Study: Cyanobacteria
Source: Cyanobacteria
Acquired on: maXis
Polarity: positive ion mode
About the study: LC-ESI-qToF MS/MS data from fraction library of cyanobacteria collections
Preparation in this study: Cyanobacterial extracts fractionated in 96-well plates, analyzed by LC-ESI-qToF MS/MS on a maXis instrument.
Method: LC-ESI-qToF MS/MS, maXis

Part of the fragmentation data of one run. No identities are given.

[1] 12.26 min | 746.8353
137.1357(45.3)
150.1649(42.9)
159.0071(62.5)
205.1632(44.5)
227.0093(73.4)
227.2556(43.8)
247.8979(43.8)
266.0324(48.4)
346.1125(47.6)
431.0235(59.3)
548.1511(45.3)
700.7766(60.2)
743.7261(100.0)
744.8086(50.0)

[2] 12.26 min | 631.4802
159.0044(21.7)
227.0095(49.0)
291.2660(8.6)
313.3516(10.1)
319.3009(9.1)
363.0181(65.0)
364.0217(11.0)
431.0210(48.8)
499.0297(13.3)
563.3857(8.6)
563.6059(17.8)
628.6390(12.7)
628.6911(8.6)
629.6327(100.0)

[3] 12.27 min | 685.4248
121.0876(10.3)
158.9984(9.3)
217.1767(10.0)
265.1836(9.4)
309.3510(8.7)
394.3219(9.4)
427.3939(8.0)
496.4323(8.7)
522.7183(8.4)
543.9455(10.7)
600.0190(8.7)
623.6599(8.2)
669.4300(8.4)
683.6074(100.0)

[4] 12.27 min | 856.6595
227.0080(100.0)
244.0010(35.4)
309.2856(32.5)
441.4040(36.3)
443.4165(30.8)
447.3692(30.8)
448.0136(27.1)
504.4715(32.9)
557.5176(33.3)
720.0217(42.5)
753.7575(75.8)
754.7496(52.5)
755.7734(30.4)
853.3775(29.6)

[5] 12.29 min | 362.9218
90.9964(11.2)
123.9602(7.9)
130.0181(7.4)
137.0069(7.4)
159.0034(57.1)
205.1366(7.9)
224.9888(7.8)
227.0091(100.0)
229.0072(7.6)
239.2335(8.3)
261.1982(9.6)
297.2358(10.6)
360.3440(7.4)
361.2379(14.6)

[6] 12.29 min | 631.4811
159.0020(33.2)
179.1530(15.6)
223.1892(13.3)
227.0080(61.5)
239.2889(13.1)
295.0197(18.1)
319.3062(21.3)
328.0275(14.1)
350.2557(13.1)
363.0125(42.2)
431.0261(30.9)
599.0231(13.1)
600.5781(13.6)
629.6297(100.0)

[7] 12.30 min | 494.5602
141.1616(12.1)
159.0016(19.6)
227.0077(100.0)
315.2276(17.1)
363.0142(15.8)
409.2455(18.8)
423.4843(14.1)
425.3049(13.6)
441.3220(12.9)
455.4311(24.5)
491.4239(17.8)
491.9662(16.8)
492.4240(23.3)
492.6817(15.3)

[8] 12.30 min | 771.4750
159.0032(50.8)
227.0074(100.0)
228.0127(28.1)
266.0274(23.7)
363.0162(47.1)
431.0204(42.4)
499.0293(45.8)
567.0327(37.3)
635.0347(26.5)
705.0740(25.1)
767.6651(20.3)
767.7147(25.1)
768.7050(26.8)
768.8442(25.1)

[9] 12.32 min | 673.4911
227.0070(66.7)
266.0282(100.0)
337.2300(50.3)
461.3861(40.8)
470.0425(53.1)
602.5755(40.1)
628.6393(44.9)
632.5830(42.2)
659.4600(46.9)
670.6354(42.9)
670.7035(51.7)
671.1269(57.8)
671.5677(95.2)
671.7993(40.1)

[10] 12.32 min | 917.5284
503.3656(21.8)
520.3771(25.6)
531.3743(34.8)
536.3793(21.3)
549.3948(47.2)
559.3748(23.9)
591.4083(100.0)
592.4110(38.6)
593.4181(53.3)
594.4274(22.0)
608.4117(31.3)
609.4229(90.1)
610.4249(26.8)
871.8030(20.8)

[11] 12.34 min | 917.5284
466.6646(15.1)
531.3785(23.7)
535.3758(14.3)
559.3796(25.1)
560.3782(15.9)
565.4058(14.0)
591.4133(100.0)
592.4161(26.4)
593.4235(24.5)
608.4178(17.7)
609.4277(82.0)
610.4314(18.1)
884.7564(14.9)
914.9077(13.9)

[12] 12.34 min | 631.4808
159.0067(15.3)
227.0101(38.4)
291.2695(9.7)
319.3077(7.5)
320.3152(16.7)
363.0234(18.6)
375.3462(7.8)
431.0278(42.4)
499.0325(7.7)
629.5404(11.6)
629.6389(100.0)
629.7082(12.5)
629.7662(9.3)
631.4884(12.1)

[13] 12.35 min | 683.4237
125.1412(85.5)
209.1064(80.6)
227.0094(100.0)
230.1771(79.1)
278.0043(79.1)
285.2962(82.3)
289.1891(87.1)
299.2054(79.1)
373.2631(80.6)
612.6857(96.8)
613.4909(98.4)
653.5105(83.9)
680.6972(90.4)
681.6173(91.9)

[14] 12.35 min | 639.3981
219.0570(56.8)
227.0095(70.5)
228.0170(77.9)
301.0848(52.6)
371.2623(61.0)
402.0576(72.6)
415.7507(62.1)
435.0151(62.1)
524.7145(69.4)
569.4661(100.0)
635.0502(54.7)
636.5002(64.2)
637.4771(50.5)
637.6300(96.8)

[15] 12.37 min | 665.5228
159.0061(22.5)
213.1628(100.0)
214.1645(16.0)
220.2365(15.2)
227.0107(65.7)
255.2994(15.7)
363.0210(17.7)
409.3944(18.5)
475.5365(49.7)
577.5563(14.9)
598.5030(19.7)
662.9283(14.6)
663.5963(28.6)
663.6412(29.2)

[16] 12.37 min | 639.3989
122.1311(62.9)
228.0135(58.0)
233.0422(60.5)
266.0353(59.3)
275.2169(61.7)
284.3551(72.9)
569.4609(82.7)
570.4608(100.0)
573.7311(61.7)
608.4974(60.5)
636.0676(65.4)
637.4627(93.8)
637.5024(83.9)
637.6164(74.1)

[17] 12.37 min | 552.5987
136.1499(14.0)
227.0078(25.4)
373.3123(12.9)
441.2135(11.2)
482.4049(20.6)
492.6733(12.2)
508.6031(12.7)
508.6944(13.2)
509.5192(12.9)
511.5700(12.2)
514.5817(11.4)
534.7045(17.5)
550.7706(100.0)
550.9348(13.4)

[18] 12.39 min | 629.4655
111.1441(35.5)
123.1307(42.0)
183.1124(38.4)
227.0075(77.5)
319.3014(100.0)
320.3016(51.4)
349.2807(59.4)
373.3705(34.8)
375.3483(40.6)
391.2048(36.9)
494.0084(35.5)
626.4442(42.8)
626.6745(55.8)
627.5284(46.4)

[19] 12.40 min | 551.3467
189.1707(18.9)
243.1874(18.1)
309.2033(20.9)
319.3120(18.5)
361.2782(20.1)
481.3797(100.0)
481.4308(18.1)
482.4101(22.8)
504.4057(18.5)
509.5397(21.7)
535.5009(18.1)
549.5619(23.2)
549.6141(42.9)
549.7112(19.3)

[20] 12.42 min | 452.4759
163.0816(60.9)
218.2134(59.4)
220.1703(62.5)
264.1922(79.7)
304.3383(59.4)
315.3157(62.5)
316.3416(82.8)
371.3626(70.3)
387.4708(60.9)
393.4023(64.1)
413.4726(100.0)
447.4653(60.9)
450.4333(96.9)
450.9630(60.9)

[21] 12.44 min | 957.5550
227.0055(29.0)
235.1858(13.2)
363.0175(10.7)
522.7173(25.0)
523.7323(12.2)
571.3750(22.0)
572.3810(13.2)
615.3749(10.3)
666.3976(18.3)
679.4382(100.0)
680.4451(45.0)
681.4445(13.2)
955.7548(10.9)
955.9818(11.0)

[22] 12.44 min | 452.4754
74.9646(53.2)
184.9393(60.7)
199.1449(68.4)
228.2849(100.0)
229.2885(56.9)
268.9254(58.2)
300.9520(56.9)
318.1695(53.2)
349.2638(53.2)
363.4054(50.6)
382.4066(55.7)
413.4516(55.7)
414.3853(53.2)
433.3406(60.7)

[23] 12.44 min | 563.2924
159.0032(50.8)
227.0070(100.0)
288.9867(37.9)
295.0115(23.2)
363.0133(86.3)
431.0177(53.2)
433.3033(23.9)
510.6855(23.2)
535.4402(21.8)
560.4796(26.3)
561.4224(38.6)
561.5278(59.7)
561.5814(25.6)
561.6204(62.8)

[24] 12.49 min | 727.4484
122.0998(29.2)
226.9543(33.0)
341.1783(26.5)
349.2502(42.7)
379.2116(28.6)
430.9154(36.7)
535.2858(27.0)
592.8307(30.8)
685.4381(100.0)
686.4349(37.8)
724.6454(37.8)
725.4465(37.3)
725.5330(30.3)
725.6690(32.4)

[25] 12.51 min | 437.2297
143.0792(9.3)
172.0339(6.2)
275.1687(5.7)
298.9661(6.6)
301.1760(7.0)
305.0984(5.7)
317.2163(5.7)
365.2241(6.0)
371.1649(8.7)
372.1713(5.5)
434.2933(17.2)
434.4667(6.4)
435.2249(9.2)
437.2353(100.0)

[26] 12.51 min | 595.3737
171.0668(42.5)
226.9503(57.5)
245.9436(37.8)
266.2949(37.0)
282.3190(54.4)
327.2259(37.0)
357.2393(41.0)
362.9294(77.2)
399.2178(41.7)
430.9126(59.1)
525.2876(100.0)
553.4507(41.0)
593.3647(61.5)
593.6291(56.7)

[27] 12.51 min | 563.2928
115.0742(10.1)
158.9644(24.7)
226.9521(100.0)
294.9380(26.7)
362.9272(52.7)
422.2501(10.5)
430.9126(36.6)
435.2522(11.9)
442.8741(12.6)
498.9060(11.7)
510.5582(14.8)
529.3251(11.3)
561.3974(24.5)
563.3008(43.2)

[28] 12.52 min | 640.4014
158.9610(58.6)
171.0590(58.6)
191.0940(73.2)
226.9501(75.6)
243.9408(69.5)
283.2610(100.0)
300.9695(62.2)
301.2070(96.3)
377.1753(59.8)
441.3091(70.7)
505.4700(72.0)
591.3016(70.7)
637.3782(70.7)
637.4808(100.0)
